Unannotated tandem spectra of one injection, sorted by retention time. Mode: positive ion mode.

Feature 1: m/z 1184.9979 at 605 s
391.2779 [7]
495.4421 [17]
521.4567 [13]
549.4849 [6]
577.5046 [15]
794.7255 [100]
820.7248 [5]
826.6730 [4]
1185.0060 [5]

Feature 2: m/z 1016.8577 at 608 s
88.1135 [13]
184.0760 [1]
187.1454 [1]
547.4612 [2]
549.4827 [1]
550.4901 [1]
574.4843 [1]
575.4921 [2]
576.5033 [1]
717.6013 [1]
820.7368 [1]
852.6844 [1]
852.7050 [5]
901.7511 [1]
956.6982 [2]
956.7338 [1]
956.7513 [1]
998.6863 [3]
998.7242 [1]
999.6901 [19]
999.8620 [1]
1016.8633 [100]

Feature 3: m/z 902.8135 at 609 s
74.0989 [14]
600.5076 [17]
601.5074 [44]
602.5142 [88]
603.5208 [100]
604.5270 [95]
605.5314 [61]
645.4863 [5]
787.6058 [6]
815.6805 [5]
815.7060 [6]
867.8331 [4]
885.7720 [72]

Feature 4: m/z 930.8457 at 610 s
74.0987 [5]
88.1139 [1]
102.1291 [16]
648.6295 [1]
913.7194 [1]
930.8398 [100]

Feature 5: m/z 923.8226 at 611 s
287.2357 [7]
313.2620 [12]
337.2747 [7]
339.2895 [9]
575.5018 [57]
576.5056 [93]
577.5162 [53]
578.5211 [87]
600.5058 [7]
601.5183 [53]
602.5215 [100]
603.5327 [13]
604.5368 [25]
622.4915 [6]
623.5023 [18]
624.5063 [50]
625.5183 [13]
626.5201 [38]
649.5170 [18]
650.5209 [47]
888.7526 [7]
906.7602 [85]

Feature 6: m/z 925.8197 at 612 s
339.2854 [4]
576.5058 [12]
577.5111 [23]
578.5131 [30]
579.5253 [22]
580.5255 [16]
599.5011 [22]
600.5054 [46]
601.5163 [16]
602.5186 [39]
603.5236 [19]
604.5293 [13]
624.5082 [5]
625.5153 [19]
626.5180 [30]
627.5317 [51]
628.5352 [100]
630.5504 [5]
651.5176 [8]
652.5265 [9]
890.7710 [9]
908.7733 [96]

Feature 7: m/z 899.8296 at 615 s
261.2215 [6]
339.2896 [6]
550.4907 [5]
575.5023 [13]
576.5062 [23]
577.5187 [7]
578.5217 [12]
597.4865 [9]
598.4901 [18]
599.5016 [60]
600.5045 [90]
601.5171 [59]
602.5198 [89]
603.5341 [33]
604.5362 [59]
625.5181 [12]
626.5214 [28]
864.7511 [15]
882.7598 [100]

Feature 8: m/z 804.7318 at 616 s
184.0730 [6]
505.4608 [32]
507.4757 [96]
509.4937 [8]
519.4436 [19]
521.4608 [8]
531.4662 [13]
533.4862 [7]
559.5097 [11]
561.5124 [5]
587.5398 [100]
587.6366 [5]
769.7747 [5]
787.6808 [4]
787.7230 [26]

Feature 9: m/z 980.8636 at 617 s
74.0975 [2]
83.0869 [1]
100.1127 [4]
281.0532 [1]
341.0133 [1]
355.0693 [1]
429.0893 [1]
503.1056 [1]
504.1144 [1]
577.5331 [1]
578.5225 [1]
603.5349 [1]
822.7401 [1]
822.7697 [1]
823.7645 [1]
920.7067 [1]
945.7856 [1]
945.8698 [1]
963.7241 [2]
963.7714 [1]
977.6257 [1]
980.8614 [100]

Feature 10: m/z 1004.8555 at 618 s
74.0978 [6]
100.1133 [1]
200.0958 [1]
200.1677 [1]
549.4728 [1]
549.4998 [2]
577.5157 [5]
578.5250 [3]
603.5413 [1]
625.5203 [1]
680.4376 [2]
687.6007 [2]
734.4525 [1]
828.7133 [7]
848.7839 [2]
854.6938 [2]
903.6978 [5]
903.7574 [2]
945.6670 [2]
969.8619 [7]
987.7977 [1]
1004.8515 [100]

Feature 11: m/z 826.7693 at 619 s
521.4527 [2]
523.4687 [7]
524.4731 [7]
525.4791 [11]
526.4811 [11]
527.4876 [6]
549.4907 [4]
550.4912 [4]
551.4940 [12]
552.4934 [12]
553.5057 [11]
554.5154 [3]
577.5200 [4]
578.5235 [2]
579.5234 [5]
580.5323 [8]
581.5336 [7]
605.5464 [2]
608.5667 [2]
609.5620 [2]
822.7646 [1]
826.7664 [100]

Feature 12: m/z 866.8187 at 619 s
88.1125 [18]
184.0732 [3]
523.4960 [2]
551.4937 [2]
551.5278 [2]
579.5483 [2]
866.8105 [100]

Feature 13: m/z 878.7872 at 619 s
576.5057 [6]
577.5081 [13]
578.5131 [20]
579.5184 [18]
580.5277 [12]
581.5312 [7]
602.5229 [3]
603.5242 [7]
604.5286 [13]
605.5321 [12]
606.5397 [3]
607.5485 [1]
861.7687 [5]
878.7980 [100]

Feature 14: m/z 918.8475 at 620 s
88.1137 [47]
613.8907 [26]
614.8932 [18]
918.8437 [100]

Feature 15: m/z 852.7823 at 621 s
547.4806 [2]
549.4891 [3]
550.4834 [3]
551.4964 [10]
552.5030 [8]
553.5065 [13]
554.5132 [10]
555.4985 [2]
555.5225 [3]
575.5009 [5]
576.5035 [6]
577.5108 [14]
578.5129 [19]
579.5179 [11]
580.5291 [4]
581.5259 [2]
605.5417 [1]
606.5342 [3]
607.5509 [2]
835.7462 [1]
848.7863 [1]
852.7797 [100]

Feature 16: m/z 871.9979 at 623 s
184.0740 [31]
250.2534 [29]
572.4749 [80]
572.5597 [40]
572.5805 [99]
573.4907 [37]
574.4792 [47]
575.4855 [44]
575.5030 [24]
576.5223 [30]
577.5196 [26]
598.4849 [16]
598.5161 [18]
598.5780 [36]
599.4849 [21]
599.5143 [32]
600.5040 [66]
600.6017 [18]
601.5107 [21]
784.5873 [100]
854.7908 [64]
854.8307 [19]

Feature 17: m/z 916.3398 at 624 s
610.8726 [8]
611.8779 [67]
612.8845 [63]
613.8907 [28]
614.8940 [3]
916.3369 [100]

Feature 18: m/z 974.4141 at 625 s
74.0984 [7]
88.1136 [5]
89.1171 [1]
102.1294 [2]
116.1443 [6]
269.2202 [1]
311.2370 [2]
313.2507 [1]
341.3076 [5]
601.5177 [2]
603.5353 [2]
627.5345 [19]
629.5500 [3]
651.5303 [1]
653.5501 [14]
673.4991 [2]
673.5290 [5]
675.5449 [3]
957.7753 [5]
957.8178 [3]
974.4183 [100]

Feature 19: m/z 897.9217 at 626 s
88.1127 [9]
184.0712 [11]
549.4891 [18]
551.5082 [14]
552.5076 [50]
575.5131 [36]
576.4951 [20]
576.5135 [39]
577.5201 [23]
578.5319 [11]
598.4876 [11]
598.5754 [9]
598.5988 [25]
599.5013 [33]
600.5042 [65]
600.6052 [52]
601.5021 [26]
602.5281 [18]
623.5030 [12]
624.5106 [35]
810.6004 [100]
880.7419 [82]

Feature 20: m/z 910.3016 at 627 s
357.0639 [4]
431.0815 [3]
603.5415 [4]
604.5250 [3]
605.8477 [9]
606.8489 [15]
607.8357 [7]
607.8629 [6]
608.8595 [17]
609.8688 [14]
610.8661 [6]
611.8768 [5]
612.8763 [5]
613.8757 [4]
625.5258 [2]
627.5219 [3]
628.5494 [2]
637.5089 [2]
893.2092 [1]
905.7534 [21]
905.7891 [3]
910.2970 [100]

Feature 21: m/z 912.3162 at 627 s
203.1777 [2]
264.2699 [2]
269.2234 [2]
287.2395 [3]
565.5208 [3]
591.5338 [41]
607.8486 [18]
608.8571 [20]
609.8644 [20]
610.8708 [14]
611.5030 [3]
611.8808 [12]
612.8842 [6]
613.5195 [9]
613.8901 [3]
614.6248 [3]
625.5101 [9]
630.6205 [2]
639.5386 [2]
894.8580 [15]
895.7712 [16]
912.3121 [100]

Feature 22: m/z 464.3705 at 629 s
74.0999 [57]
88.1130 [9]
171.1373 [3]
429.3600 [5]
431.0923 [5]
447.1112 [8]
464.3757 [100]

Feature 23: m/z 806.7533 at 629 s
184.0712 [11]
507.4749 [44]
509.4916 [87]
519.4389 [12]
521.4548 [15]
533.4915 [24]
535.5045 [6]
547.4715 [12]
561.5227 [43]
563.5377 [11]
589.5538 [85]
746.5480 [4]
789.7405 [21]
806.7550 [100]

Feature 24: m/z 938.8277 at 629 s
269.2332 [4]
287.2390 [8]
313.2548 [6]
339.2869 [4]
577.5165 [11]
591.5317 [52]
603.5376 [5]
605.5455 [5]
617.5462 [51]
619.5541 [5]
625.5320 [10]
627.5243 [4]
637.5161 [9]
639.5316 [21]
641.5440 [7]
651.5320 [11]
653.5377 [9]
856.7404 [100]
903.7791 [4]
920.8746 [8]
921.7674 [8]
921.7975 [12]

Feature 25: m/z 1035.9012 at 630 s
88.1147 [2]
100.1134 [2]
102.1268 [2]
184.0757 [2]
186.1136 [6]
552.5010 [2]
577.5092 [2]
577.5287 [5]
578.5297 [4]
603.5413 [2]
850.7831 [1]
851.7653 [1]
851.7967 [10]
876.7941 [10]
876.8459 [1]
877.8005 [9]
877.8430 [2]
931.6991 [5]
931.7484 [6]
986.7838 [4]
1035.9113 [100]

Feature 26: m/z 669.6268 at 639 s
369.3505 [21]
370.3540 [79]
371.3577 [100]
372.3607 [44]
669.6253 [79]

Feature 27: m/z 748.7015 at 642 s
83.0870 [2]
88.1151 [2]
100.1137 [30]
135.1171 [1]
147.1171 [1]
184.0726 [7]
203.1802 [1]
319.1962 [16]
320.1967 [8]
364.2649 [2]
369.3505 [10]
370.3536 [12]
379.2167 [6]
380.2173 [3]
385.2715 [3]
616.1750 [5]
699.7307 [2]
713.6356 [2]
713.7556 [2]
731.7693 [9]
731.7922 [3]
748.6968 [100]

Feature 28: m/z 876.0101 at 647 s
263.2351 [4]
575.5042 [30]
575.5381 [12]
576.5114 [80]
577.5225 [23]
578.5228 [67]
588.5386 [7]
590.4991 [4]
590.5502 [9]
601.5161 [24]
602.5225 [57]
604.5374 [5]
788.6115 [6]
858.7442 [100]
858.8056 [9]

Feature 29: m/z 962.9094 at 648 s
60.0851 [1]
74.0984 [2]
88.1144 [4]
102.1289 [22]
579.5330 [2]
617.5674 [1]
647.5004 [1]
679.5735 [2]
680.5618 [1]
927.7851 [1]
945.8234 [1]
962.9037 [100]

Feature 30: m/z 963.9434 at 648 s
74.1015 [6]
88.1135 [30]
89.1170 [7]
102.1288 [100]
103.1330 [6]
617.5745 [5]
618.5856 [11]
641.5814 [9]
676.5253 [4]
881.7171 [7]
928.7973 [7]
946.8253 [5]

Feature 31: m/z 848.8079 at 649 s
547.5118 [5]
549.5117 [85]
551.5312 [100]
561.5219 [14]
563.5375 [26]
575.5073 [98]
577.5219 [21]
589.5444 [16]
603.5349 [14]
761.5864 [14]
831.7777 [22]

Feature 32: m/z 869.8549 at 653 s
579.5334 [12]
580.5371 [53]
581.5406 [100]
582.5434 [79]

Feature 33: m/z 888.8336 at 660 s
565.5511 [3]
587.5399 [17]
589.5549 [61]
591.5690 [46]
593.5880 [9]
601.5187 [11]
603.5314 [9]
605.5546 [3]
615.5782 [6]
871.8100 [17]
888.8303 [100]

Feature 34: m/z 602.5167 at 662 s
88.1138 [35]
133.0841 [3]
416.2505 [2]
602.5184 [100]

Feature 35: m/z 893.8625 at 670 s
589.5599 [3]
590.5603 [7]
591.5626 [18]
592.5716 [30]
593.5775 [40]
594.5827 [36]
595.5953 [8]
596.5907 [7]
604.5357 [2]
605.5447 [7]
606.5477 [4]
607.5590 [5]
608.5595 [3]
619.5933 [2]
620.5986 [3]
806.5616 [2]
828.6623 [4]
858.7068 [6]
876.7163 [3]
876.8356 [12]
893.8536 [100]

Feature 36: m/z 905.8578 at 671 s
578.5356 [8]
603.5369 [31]
604.5361 [59]
605.5497 [47]
606.5551 [100]
608.5692 [6]
631.5589 [6]
632.5709 [10]

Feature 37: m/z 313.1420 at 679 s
91.0556 [70]
105.0304 [4]
149.0237 [100]
205.0853 [28]
239.0694 [7]
269.0349 [6]
271.9411 [4]
313.1441 [45]

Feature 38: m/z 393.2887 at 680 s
71.0883 [4]
149.0228 [77]
150.0269 [75]
151.0284 [49]
167.0325 [10]
168.0380 [11]
169.0392 [9]
262.1491 [8]
280.1636 [6]
281.1660 [7]
306.1469 [4]
306.2285 [4]
314.9300 [3]
315.9355 [5]
333.0204 [3]
351.2010 [4]
374.9640 [4]
393.2920 [100]

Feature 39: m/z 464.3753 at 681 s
74.0983 [89]
88.1126 [6]
377.2401 [6]
429.3761 [5]
431.0921 [7]
447.1211 [8]
464.3727 [100]

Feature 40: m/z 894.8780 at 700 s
551.5037 [8]
593.5860 [100]
607.5646 [12]
621.6164 [87]
649.6473 [8]
877.8554 [18]
894.8804 [75]

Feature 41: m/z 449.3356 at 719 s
59.0638 [100]
88.1133 [7]
354.9389 [5]
366.2618 [4]
368.3387 [6]
389.0837 [6]
405.0373 [5]

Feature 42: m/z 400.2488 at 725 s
88.1134 [100]
271.1566 [9]
383.2353 [4]
383.2762 [9]
400.2492 [51]

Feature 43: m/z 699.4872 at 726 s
447.2496 [1]
522.1454 [2]
579.5357 [20]
595.1699 [4]
601.5168 [26]
639.1611 [18]
657.1729 [1]
699.4933 [100]

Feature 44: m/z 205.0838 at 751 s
63.9305 [9]
78.9538 [10]
85.9461 [4]
118.0868 [10]
118.1252 [5]
119.9783 [17]
122.9424 [31]
124.0858 [7]
127.9557 [52]
128.9558 [33]
145.9640 [5]
149.0233 [4]
162.1307 [5]
163.9685 [100]
169.9669 [74]
170.0887 [13]
170.1158 [10]
170.9666 [53]
186.9935 [53]
187.9955 [43]
188.0988 [9]
188.1236 [6]

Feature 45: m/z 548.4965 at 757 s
107.0499 [16]
149.0592 [38]
163.1109 [5]
167.0701 [21]
419.3512 [80]
475.4149 [100]
531.4771 [15]
548.5029 [98]

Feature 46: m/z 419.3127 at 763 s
57.0721 [4]
71.0883 [8]
85.1024 [6]
88.1134 [7]
89.1180 [2]
127.1484 [8]
149.0231 [47]
167.0343 [2]
275.1641 [9]
293.1746 [8]
336.1951 [4]
358.9541 [3]
366.3197 [2]
384.3296 [4]
402.3444 [8]
419.3156 [100]

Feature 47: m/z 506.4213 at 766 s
88.1129 [13]
116.1436 [100]
506.4199 [30]

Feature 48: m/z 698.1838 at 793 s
521.1398 [11]
594.1679 [18]
638.1574 [100]
656.1661 [6]
698.1790 [50]

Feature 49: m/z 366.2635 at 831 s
88.1134 [77]
201.0469 [10]
223.1077 [4]
279.0935 [100]
331.2540 [7]
349.2888 [5]
366.2639 [26]

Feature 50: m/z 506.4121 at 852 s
88.1132 [19]
116.1439 [100]

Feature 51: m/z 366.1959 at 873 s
88.1133 [66]
201.0457 [10]
223.1090 [5]
279.0931 [100]
331.2526 [6]
366.1985 [33]

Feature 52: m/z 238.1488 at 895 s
84.0822 [21]
87.0439 [5]
88.1133 [100]
98.9759 [8]
112.0513 [13]
137.0360 [8]
137.0711 [7]
137.0992 [6]
154.0601 [8]
154.0975 [16]
155.0819 [6]
155.1171 [6]
165.0916 [7]
179.0798 [5]
193.1613 [5]
196.1087 [17]
196.1447 [37]
203.0913 [12]
221.0989 [8]
221.1363 [8]
221.1513 [35]

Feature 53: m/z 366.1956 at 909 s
88.1133 [64]
201.0453 [11]
223.1074 [5]
279.0931 [100]
331.2556 [5]
366.1988 [35]

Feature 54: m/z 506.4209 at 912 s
88.1136 [20]
116.1440 [100]
506.4207 [38]

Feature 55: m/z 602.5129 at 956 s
88.1133 [40]
416.2592 [2]
417.2599 [6]
525.2230 [2]
602.5093 [100]

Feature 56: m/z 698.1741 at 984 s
521.1398 [11]
594.1690 [19]
638.1581 [100]
656.1716 [7]
698.1808 [55]

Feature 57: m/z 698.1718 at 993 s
521.1399 [11]
594.1678 [19]
638.1580 [100]
656.1693 [7]
698.1790 [56]

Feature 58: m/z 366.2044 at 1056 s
88.1133 [60]
201.0465 [11]
279.0932 [100]
331.2527 [5]
366.2003 [36]

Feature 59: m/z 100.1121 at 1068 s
55.0578 [92]
83.0879 [65]
100.1140 [100]

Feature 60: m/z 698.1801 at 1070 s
521.1371 [13]
550.1788 [4]
594.1650 [17]
638.1575 [100]
656.1707 [7]
698.1823 [62]

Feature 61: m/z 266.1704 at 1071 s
74.0939 [18]
88.1150 [39]
89.1167 [20]
102.1255 [7]
123.0485 [8]
140.0435 [25]
148.0811 [9]
164.9203 [86]
165.0257 [18]
167.1137 [18]
180.8931 [28]
181.0127 [62]
182.0529 [28]
182.0938 [19]
183.0722 [38]
224.1425 [74]
231.1264 [32]
248.0396 [11]
249.0988 [33]
249.1371 [100]
249.1667 [22]

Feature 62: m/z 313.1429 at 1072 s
91.0556 [79]
149.0231 [100]
184.0981 [6]
205.0853 [31]
212.1253 [6]
239.0727 [8]
278.2376 [5]
313.1472 [73]

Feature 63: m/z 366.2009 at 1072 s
88.1137 [38]
201.0436 [8]
223.1087 [5]
279.0936 [100]
282.1762 [5]
283.1718 [4]
296.9178 [13]
314.9164 [5]
331.9531 [7]
348.9800 [8]
349.2097 [10]
349.2939 [5]

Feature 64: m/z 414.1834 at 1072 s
88.1139 [100]
102.1285 [13]
163.1472 [5]
301.1422 [12]
302.1529 [5]
378.9153 [5]
414.1821 [33]

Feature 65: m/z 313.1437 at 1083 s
91.0555 [68]
149.0230 [100]
205.0853 [35]
239.0668 [4]
296.2192 [6]
313.1432 [62]

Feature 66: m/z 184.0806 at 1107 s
82.9991 [100]
84.0824 [16]
101.0099 [48]
101.1089 [40]
111.0061 [4]
119.0235 [5]
124.0247 [44]
125.0276 [4]
125.1074 [5]
142.1103 [6]
142.9825 [4]
143.0222 [10]
143.0550 [38]
184.0807 [22]

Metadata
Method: positive mode
Run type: pooled QC
Title: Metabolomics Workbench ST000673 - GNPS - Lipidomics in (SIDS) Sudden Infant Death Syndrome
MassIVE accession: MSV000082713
